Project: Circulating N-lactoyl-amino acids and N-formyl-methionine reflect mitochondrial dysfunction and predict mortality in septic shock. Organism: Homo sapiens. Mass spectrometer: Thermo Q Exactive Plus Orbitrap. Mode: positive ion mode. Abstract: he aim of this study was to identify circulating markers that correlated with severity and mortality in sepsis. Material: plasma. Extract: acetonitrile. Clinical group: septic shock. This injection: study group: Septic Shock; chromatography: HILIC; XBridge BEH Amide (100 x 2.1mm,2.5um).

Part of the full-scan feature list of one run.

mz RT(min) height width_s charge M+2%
388.196 2.35 6.8e4 16 - -
363.239 2.35 6.7e4 12 - -
162.055 2.37 5.5e5 14 1 -
218.150 2.37 5.2e5 12 1 -
196.061 2.37 1.4e5 17 - -
502.292 2.37 1.0e5 25 - -
98.096 2.37 8.0e4 14 - -
704.284 2.37 7.3e4 5 - -
379.212 2.37 6.7e4 13 - -
147.003 2.37 6.4e4 13 - -
391.211 2.39 3.3e5 23 1 -
502.175 2.39 1.6e5 7 - -
151.062 2.39 1.5e5 12 - -
414.321 2.39 1.3e5 26 - -
182.078 2.39 1.3e5 8 - -
148.097 2.39 1.1e5 10 - -
178.086 2.39 9.1e4 11 - -
185.092 2.39 8.8e4 26 - -
375.098 2.39 8.1e4 38 - -
621.393 2.39 6.4e4 20 - -
230.085 2.41 2.1e5 12 - -
480.308 2.41 1.4e5 25 1 -
157.097 2.41 1.2e5 10 - -
394.080 2.41 1.1e5 10 - -
137.046 2.41 1.1e5 10 - -
577.366 2.41 8.4e4 12 - -
468.308 2.41 6.5e4 24 - -
192.048 2.43 3.2e5 24 - -
395.174 2.43 1.9e5 8 - -
191.081 2.43 1.5e5 28 - -
104.992 2.43 1.2e5 29 - -
177.112 2.43 1.0e5 13 - -
251.077 2.43 9.8e4 10 - -
112.051 2.43 7.4e4 11 - -
319.129 2.43 6.9e4 32 - -
160.043 2.45 1.0e6 25 - -
145.097 2.45 9.2e5 11 1 -
174.055 2.45 3.7e5 25 - -
338.232 2.45 3.3e5 25 1 -
109.032 2.45 3.2e5 6 - -
274.183 2.45 2.7e5 25 1 -
114.037 2.45 2.3e5 22 - -
128.071 2.45 2.1e5 13 - -
187.058 2.45 2.1e5 11 - -
305.186 2.45 1.8e5 20 1 -
77.690 2.45 1.5e5 17 - -
129.066 2.45 1.5e5 10 - -
454.293 2.45 1.3e5 25 1 -
478.293 2.45 1.2e5 26 - -
595.349 2.45 1.1e5 20 - -
543.379 2.45 1.0e5 19 1 -
85.028 2.45 9.3e4 31 - -
643.406 2.45 8.6e4 13 2 -
87.527 2.45 8.3e4 24 - -
361.105 2.45 8.2e4 26 - -
550.233 2.45 6.9e4 11 - -
217.104 2.45 6.8e4 13 - -
721.208 2.47 9.8e5 21 1 16
412.305 2.47 2.1e5 25 1 -
141.004 2.47 1.3e5 10 - -
493.168 2.47 8.9e4 21 - -
737.182 2.49 1.1e5 18 1 -
167.056 2.49 1.1e5 13 - -
599.380 2.49 8.4e4 18 2 -
350.082 2.49 7.4e4 22 - -
494.206 2.51 4.4e5 9 1 -
350.135 2.53 1.8e5 27 - -
164.053 2.53 8.1e4 24 - -
96.044 2.55 1.2e5 14 - -
231.084 2.55 9.5e4 11 - -
228.069 2.57 1.2e6 22 1 5
360.101 2.57 3.8e5 27 - -
388.305 2.57 2.6e5 21 1 -
336.216 2.57 2.1e5 21 - -
121.011 2.57 6.9e4 22 - -
162.986 2.57 6.7e4 9 - -
327.168 2.57 6.5e4 21 - -
373.102 2.59 1.2e6 26 1 -
102.066 2.59 1.1e6 12 - -
302.233 2.59 7.2e5 21 1 -
386.290 2.59 5.3e5 25 1 -
350.139 2.59 3.3e5 25 1 -
333.090 2.59 1.8e5 26 - -
107.068 2.59 1.2e5 25 - -
234.043 2.59 1.0e5 14 - -
183.053 2.59 9.6e4 9 - -
161.046 2.59 7.7e4 21 - -
499.168 2.61 1.1e6 11 1 7
118.065 2.61 4.8e5 21 1 -
821.412 2.61 4.8e5 16 1 16
384.274 2.61 3.3e5 25 1 -
330.227 2.61 2.6e5 21 1 -
146.060 2.61 2.1e5 7 - -
114.001 2.61 1.6e5 25 - -
122.069 2.61 1.5e5 8 - -
593.333 2.61 9.8e4 37 1 -
599.217 2.61 9.5e4 13 - -
510.353 2.61 9.1e4 9 - -
305.095 2.61 8.0e4 21 - -
307.140 2.61 6.5e4 11 - -
